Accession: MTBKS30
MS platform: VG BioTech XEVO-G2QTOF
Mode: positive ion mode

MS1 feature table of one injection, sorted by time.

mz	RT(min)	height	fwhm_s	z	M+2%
741.242	4.20	2.0e2	4	-	-
112.019	4.20	1.8e2	16	-	-
181.123	4.20	1.4e2	8	-	-
634.116	4.21	2.9e2	9	-	-
502.015	4.21	2.3e2	6	-	-
263.165	4.21	1.4e2	7	-	-
651.097	4.21	1.3e2	7	-	-
85.029	4.22	2.0e2	9	-	-
621.341	4.22	1.5e2	3	-	-
626.190	4.24	3.8e2	4	-	-
414.224	4.24	2.6e2	4	-	-
168.064	4.24	1.8e2	4	-	-
590.278	4.25	3.4e2	3	-	-
479.112	4.25	3.0e2	5	-	-
435.159	4.25	2.5e2	3	-	-
145.049	4.25	1.3e2	5	-	-
325.110	4.26	5.3e2	4	-	-
327.233	4.26	2.9e2	2	-	-
423.282	4.27	4.2e2	5	-	-
211.171	4.27	3.2e2	6	-	-
186.956	4.27	1.9e2	5	-	-
345.241	4.27	1.9e2	2	-	-
147.929	4.27	1.9e2	7	-	-
185.081	4.28	5.0e2	5	-	-
355.123	4.28	4.9e2	5	1	-
197.118	4.28	4.6e2	6	-	-
373.133	4.28	3.0e2	4	-	-
405.270	4.28	3.0e2	3	-	-
951.254	4.28	2.4e2	4	-	-
621.365	4.28	2.4e2	7	-	-
255.154	4.28	2.1e2	5	-	-
109.101	4.28	1.8e2	5	-	-
135.116	4.28	1.5e2	9	-	-
167.073	4.28	1.4e2	5	-	-
127.038	4.28	1.4e2	5	-	-
442.302	4.29	2.5e2	5	-	-
859.371	4.29	2.3e2	4	-	-
151.112	4.29	1.6e2	7	-	-
465.099	4.29	1.4e2	7	-	-
1169.394	4.32	3.6e2	6	-	-
130.968	4.32	2.6e2	3	-	-
435.246	4.32	2.0e2	6	-	-
565.214	4.32	1.8e2	4	-	-
233.116	4.32	1.7e2	6	-	-
485.260	4.32	1.6e2	4	-	-
459.288	4.32	1.5e2	6	-	-
611.312	4.33	2.6e2	3	-	-
753.331	4.33	2.0e2	4	-	-
171.996	4.33	1.5e2	7	-	-
624.279	4.34	5.3e2	3	-	-
167.068	4.34	1.8e2	6	-	-
207.063	4.34	1.8e2	12	-	-
858.399	4.34	1.7e2	6	-	-
339.101	4.34	1.6e2	5	-	-
188.959	4.34	1.4e2	10	-	-
475.219	4.34	5.4e2	3	-	-
406.200	4.34	2.2e2	2	-	-
427.162	4.34	2.1e2	6	-	-
485.247	4.34	1.5e2	5	-	-
179.145	4.34	2.5e2	3	-	-
308.090	4.34	1.6e2	4	-	-
404.189	4.35	5.0e2	2	-	-
624.290	4.35	3.3e2	4	-	-
127.037	4.35	2.0e2	4	-	-
207.139	4.35	1.8e2	9	-	-
469.270	4.35	1.7e2	3	-	-
441.300	4.36	4.3e2	4	-	-
603.357	4.36	4.2e2	3	-	-
423.283	4.36	2.7e2	5	-	-
205.072	4.36	2.4e2	3	-	-
592.316	4.36	2.4e2	5	-	-
149.133	4.36	2.0e2	8	-	-
187.058	4.36	1.4e2	10	-	-
267.159	4.36	1.3e2	2	-	-
934.272	4.37	5.0e2	4	-	-
608.300	4.37	3.1e2	6	-	-
586.231	4.37	2.9e2	5	-	-
601.237	4.37	2.8e2	3	-	-
149.130	4.37	2.2e2	4	-	-
487.264	4.37	1.7e2	7	-	-
181.126	4.37	1.3e2	4	-	-
173.132	4.38	1.8e2	4	-	-
603.340	4.38	1.6e2	5	-	-
187.093	4.38	1.4e2	5	-	-
171.151	4.38	1.3e2	3	-	-
257.187	4.39	3.9e2	3	-	-
239.176	4.39	2.8e2	4	-	-
586.255	4.39	2.7e2	4	-	-
963.271	4.39	2.6e2	8	-	-
406.135	4.39	1.7e2	3	-	-
317.160	4.39	1.5e2	4	-	-
169.977	4.40	2.8e2	24	-	-
141.092	4.41	3.5e2	6	-	-
375.244	4.41	3.4e2	4	-	-
285.184	4.41	2.6e2	2	-	-
251.132	4.41	2.5e2	2	-	-
130.009	4.41	2.3e2	5	-	-
557.208	4.41	2.0e2	5	-	-
182.983	4.41	2.0e2	8	-	-
1037.511	4.41	1.8e2	2	1	-
